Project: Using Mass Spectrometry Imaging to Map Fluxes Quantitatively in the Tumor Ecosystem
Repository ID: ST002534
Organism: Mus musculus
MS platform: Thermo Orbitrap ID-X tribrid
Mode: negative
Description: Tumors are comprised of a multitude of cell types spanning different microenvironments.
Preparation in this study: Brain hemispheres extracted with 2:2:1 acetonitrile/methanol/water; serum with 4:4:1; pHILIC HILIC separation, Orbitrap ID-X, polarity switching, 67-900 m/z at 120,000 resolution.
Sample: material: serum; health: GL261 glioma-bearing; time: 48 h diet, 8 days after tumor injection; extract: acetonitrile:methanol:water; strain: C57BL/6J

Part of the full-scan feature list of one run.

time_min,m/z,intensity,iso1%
3.55,167.065,5.6e3,-
3.55,296.100,5.1e3,-
3.55,96.985,3.8e3,-
3.55,514.810,3.6e3,-
3.55,596.828,3.4e3,-
3.55,462.968,3.4e3,-
3.55,219.863,2.8e3,-
3.55,161.046,2.8e3,-
3.58,332.860,9.0e4,-
3.58,330.862,7.1e4,-
3.58,114.936,1.6e4,-
3.58,364.172,1.1e4,-
3.58,292.891,1.0e4,-
3.58,253.883,1.0e4,-
3.58,255.881,9.8e3,-
3.58,408.839,9.2e3,27
3.58,333.859,8.3e3,-
3.58,386.154,5.2e3,-
3.58,87.045,5.0e3,-
3.58,147.946,4.8e3,-
3.58,256.881,4.6e3,-
3.58,228.972,4.3e3,-
3.58,370.869,4.3e3,-
3.58,187.099,3.9e3,-
3.58,252.891,3.8e3,-
3.58,285.135,3.7e3,-
3.58,257.242,3.5e3,-
3.62,91.023,1.3e5,-
3.62,338.038,9.3e4,7
3.62,164.077,1.9e4,-
3.62,123.902,1.8e4,-
3.62,331.861,8.7e3,-
3.62,351.133,8.4e3,-
3.62,164.078,7.9e3,-
3.62,473.847,7.0e3,-
3.62,116.934,6.3e3,-
3.62,416.015,6.2e3,-
3.62,360.019,6.0e3,-
3.62,330.998,5.4e3,-
3.62,265.980,5.4e3,-
3.62,267.748,5.2e3,-
3.62,164.080,4.2e3,-
3.62,269.746,4.2e3,-
3.62,375.160,3.9e3,-
3.62,267.978,3.4e3,-
3.62,204.064,2.8e3,-
3.62,150.002,2.8e3,-
3.62,674.806,2.7e3,-
3.62,534.810,2.7e3,-
3.62,146.926,2.7e3,-
3.62,271.950,2.6e3,-
3.62,333.004,2.6e3,-
3.65,147.046,1.3e5,3
3.65,155.002,1.8e4,-
3.65,77.970,1.0e4,-
3.65,212.834,8.8e3,-
3.65,214.832,7.5e3,-
3.65,334.856,5.6e3,-
3.65,235.068,3.7e3,-
3.65,260.060,3.0e3,-
3.65,570.833,2.5e3,-
3.69,91.022,1.4e5,-
3.69,474.843,3.1e4,33
3.69,241.219,2.3e4,-
3.69,208.937,1.6e4,-
3.69,185.082,6.3e3,-
3.69,212.837,4.8e3,-
3.69,214.835,4.7e3,-
3.69,292.894,4.7e3,-
3.69,552.820,4.6e3,-
3.69,223.800,3.9e3,-
3.69,398.862,3.8e3,-
3.69,135.045,3.6e3,-
3.69,164.079,3.4e3,-
3.69,98.956,3.2e3,-
3.69,165.069,3.1e3,-
3.69,221.802,3.1e3,-
3.69,523.961,3.0e3,-
3.69,254.015,2.7e3,-
3.69,223.029,2.7e3,-
3.72,105.047,3.0e4,-
3.72,132.869,6.4e3,-
3.72,73.030,6.0e3,-
3.72,221.800,4.6e3,-
3.72,149.061,3.1e3,-
3.72,156.944,3.0e3,-
3.72,552.823,3.0e3,-
3.72,225.798,2.9e3,-
3.72,254.887,2.7e3,-
3.76,178.815,2.0e4,-
3.76,223.798,6.0e3,-
3.76,225.795,4.5e3,-
3.76,313.930,3.3e3,-
3.76,131.990,3.1e3,-
3.80,91.022,1.4e5,-
3.80,125.900,8.2e4,-
3.80,78.920,1.3e4,-
3.80,226.083,1.0e4,-
3.80,226.085,7.9e3,-
3.80,155.874,2.7e3,-
3.83,95.980,5.2e4,4
3.83,105.047,2.8e4,-
3.83,83.025,2.7e4,-
3.83,178.816,2.7e4,-
3.83,171.140,1.9e4,-
3.83,199.172,1.9e4,-
3.83,272.945,1.5e4,19
3.83,114.937,1.5e4,-
3.83,142.917,1.5e4,-
3.83,176.817,1.2e4,-
3.83,235.956,9.5e3,-
3.83,176.819,8.7e3,-
3.83,152.997,8.6e3,-
3.83,78.921,7.7e3,-
3.83,364.889,6.9e3,-
3.83,297.155,5.8e3,-
3.83,116.935,4.6e3,-
3.83,78.921,3.3e3,-
3.83,275.954,3.2e3,-
3.83,334.857,3.1e3,-
3.83,139.897,2.9e3,-
3.83,440.872,2.7e3,-
3.83,230.917,2.6e3,-
3.83,394.857,2.6e3,-
3.87,134.866,1.3e5,-
3.87,91.022,1.2e5,-
3.87,129.056,1.7e4,-
3.87,75.962,1.1e4,-
3.87,155.003,9.4e3,-
3.87,278.965,9.0e3,-
3.87,180.814,7.8e3,-
3.87,366.885,3.1e3,-
3.87,99.045,2.9e3,-
3.87,310.903,2.8e3,-
3.87,283.256,2.5e3,-
3.90,232.926,5.8e4,-
3.90,93.001,2.4e4,-
3.90,279.233,1.4e4,22
3.90,180.813,6.9e3,-
3.94,91.031,9.6e4,-
3.94,96.977,2.3e4,-
3.94,80.918,1.1e4,-
3.94,101.025,1.0e4,-
3.94,127.897,7.5e3,-
3.94,167.837,6.5e3,-
3.94,171.832,3.1e3,-
3.97,155.002,2.1e4,-
3.97,235.953,1.6e4,-
3.97,178.074,1.0e4,-
3.97,255.242,7.6e3,-
3.97,169.834,5.8e3,-
4.01,91.022,1.1e5,-
4.01,125.900,9.8e4,-
4.01,136.863,5.4e4,-
4.01,116.073,7.4e3,-
4.01,176.093,4.3e3,-
4.01,169.835,4.1e3,-
4.01,254.018,3.0e3,-
4.01,189.079,2.5e3,-
4.04,178.072,4.1e4,-
4.04,116.072,1.7e4,-
4.04,294.179,8.4e3,-
4.04,187.072,4.6e3,-
4.04,90.029,3.5e3,-
4.04,171.066,2.7e3,-
4.08,112.986,1.5e5,-
4.08,152.049,1.0e5,2
4.08,210.937,4.7e3,-
4.08,257.151,3.7e3,-
4.08,248.083,3.1e3,-
4.08,226.076,2.9e3,-
4.08,625.300,2.8e3,-
4.08,214.915,2.5e3,-
4.11,274.062,2.2e4,8
4.11,134.074,1.2e4,-
4.11,130.094,7.7e3,-
4.11,131.085,6.0e3,-
4.11,130.097,5.3e3,-
4.11,594.259,5.3e3,-
4.11,208.929,5.2e3,-
4.11,238.085,4.9e3,-
4.11,178.064,4.8e3,-
4.11,371.220,3.6e3,-
4.11,187.074,2.9e3,-
4.15,145.063,1.1e4,-
4.15,477.179,5.7e3,-
4.15,185.022,4.8e3,-
4.15,76.972,3.7e3,-
4.15,516.326,3.6e3,-
4.15,479.176,3.3e3,-
4.15,136.071,3.1e3,-
4.15,296.044,3.0e3,-
4.15,169.100,2.8e3,-
4.15,87.046,2.8e3,-
4.18,232.926,1.4e5,-
4.18,254.983,1.3e5,4
4.18,130.091,5.3e4,7
4.18,166.064,6.4e3,-
4.18,183.036,4.4e3,-
4.18,412.051,3.8e3,-
